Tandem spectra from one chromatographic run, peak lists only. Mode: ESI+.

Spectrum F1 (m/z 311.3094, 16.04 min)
133.0941 461
162.8246 324
164.8671 265
165.9670 283
183.8772 274
184.8573 479
188.9465 265
191.0336 265
192.9350 315
196.8589 274
197.9019 283
202.8697 265
207.0051 301
209.8680 675
211.0110 297
219.1696 616
227.8809 543
228.9923 356
237.8731 374
238.1045 265
256.2600 999
291.8717 319

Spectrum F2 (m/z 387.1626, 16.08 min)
129.0481 139
132.9519 73
134.9587 71
135.1095 76
149.0173 999
153.0591 77
155.9820 112
160.9847 69
172.0697 69
178.1083 77
178.9156 69
187.9630 74
189.1230 74
226.8722 99
233.8738 105
240.1122 79
241.8577 69
252.8636 73
255.8780 71
270.7447 227
279.1194 76
287.1214 71

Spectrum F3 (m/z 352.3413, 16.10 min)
127.0880 61
157.1348 42
171.1510 59
185.1666 48
199.1829 59
203.1769 30
213.1987 57
227.2152 50
231.2090 31
241.2308 47
251.2692 35
255.2477 43
259.2415 47
301.2878 58
309.2946 118
311.3100 999
312.3129 326
313.3110 43
329.3212 987
330.3245 257
331.3234 51
352.3374 463

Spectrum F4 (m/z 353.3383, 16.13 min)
127.0876 30
143.1199 33
171.1508 47
185.1664 30
199.1837 45
213.1987 54
227.1962 31
227.2146 28
231.2110 27
241.2301 56
255.2475 42
259.2408 32
283.2783 28
301.2887 42
309.2945 113
311.3102 999
312.3135 260
313.3103 46
329.3212 848
330.3240 247
331.3225 44
353.3400 158

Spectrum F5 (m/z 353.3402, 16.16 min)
109.0951 450
144.9519 649
163.0018 542
169.8993 578
171.8723 471
172.8582 478
173.9610 485
182.0336 500
193.1886 471
197.0444 835
201.8638 457
211.1383 999
213.1082 450
227.2069 728
241.9694 542
243.8055 514
250.8286 671
252.7733 571
256.2580 485
262.0339 450
281.2584 514
296.9953 614

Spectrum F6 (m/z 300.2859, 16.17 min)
148.9307 125
158.9270 119
163.1443 165
172.8559 999
173.8582 207
179.1736 121
181.8592 108
181.9347 106
187.1538 104
189.9956 123
196.9626 104
199.8773 129
200.8632 328
202.8680 252
202.9369 144
209.0927 123
210.1112 142
242.2421 248
256.2619 146
258.0165 112
258.8915 106
284.2906 186

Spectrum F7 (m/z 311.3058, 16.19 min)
127.1059 200
171.9751 239
174.0178 200
193.9008 203
193.9465 256
196.0137 195
196.9997 192
200.0072 203
213.0096 292
219.2047 236
221.1876 259
221.2220 239
227.0227 209
228.8689 203
248.8294 233
250.8979 360
254.8633 828
255.8637 365
256.2599 999
267.8610 274
272.8759 371
290.8889 289

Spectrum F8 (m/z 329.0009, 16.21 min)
174.9876 455
176.9852 237
183.0960 620
202.9549 144
227.8704 141
242.1131 188
245.8009 216
246.8590 268
247.7993 138
255.2301 152
267.2632 178
270.2753 282
272.8737 150
282.2761 409
285.2757 999
286.2799 224
309.2266 139
311.3096 409
313.2700 161
325.2888 377
326.2921 195
327.0765 169

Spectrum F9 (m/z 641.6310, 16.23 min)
119.0275 430
127.0881 209
133.0432 553
135.0411 135
149.0397 209
157.1352 241
171.1509 209
194.9896 130
199.1838 203
227.2138 258
241.2319 141
253.2333 145
307.1158 185
311.3079 547
312.3119 531
318.7924 209
321.0455 134
329.3216 999
330.3258 346
371.3151 243
606.4292 172
639.6285 452

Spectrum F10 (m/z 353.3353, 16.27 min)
133.9757 210
171.0184 358
176.9563 195
183.1526 195
200.8651 242
208.8358 292
211.1375 324
225.0396 289
226.0475 223
227.1948 999
232.7664 276
235.8453 189
236.0697 185
237.8919 201
242.8285 201
245.0745 204
256.2602 207
257.2250 185
264.0544 254
267.0750 305
276.8402 195
308.9855 189

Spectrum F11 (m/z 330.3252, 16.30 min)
147.1112 384
149.0313 402
151.1062 544
155.1050 319
168.8621 414
170.9099 355
172.0013 325
173.0100 325
186.0281 331
186.9271 337
190.9283 620
191.9106 343
196.0020 609
208.8342 544
209.1198 337
210.8403 343
211.0963 343
220.9887 349
227.8775 999
232.8775 408
246.8582 420
254.2267 367

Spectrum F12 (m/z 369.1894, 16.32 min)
129.0491 254
147.0580 163
181.9979 155
184.0124 145
198.0279 192
212.0447 262
215.9713 367
222.0402 148
226.0613 420
227.1236 999
228.1279 223
240.0771 259
253.9928 334
268.1056 425
282.1238 243
283.8269 156
312.8356 143
327.2076 161
328.0673 186
331.1101 145
346.0793 153
363.2307 161

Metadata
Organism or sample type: Aspergillus niger
MS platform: impact II
Study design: Aspergillus niger ATCC 1015 was grown in three different media (YPD, AF6 and EG:JM) to compare its metabolite profiles.
Medium: EG:JM
Strain: ATCC 1015
Title: Aspergillus niger ATCC 1015 in different media
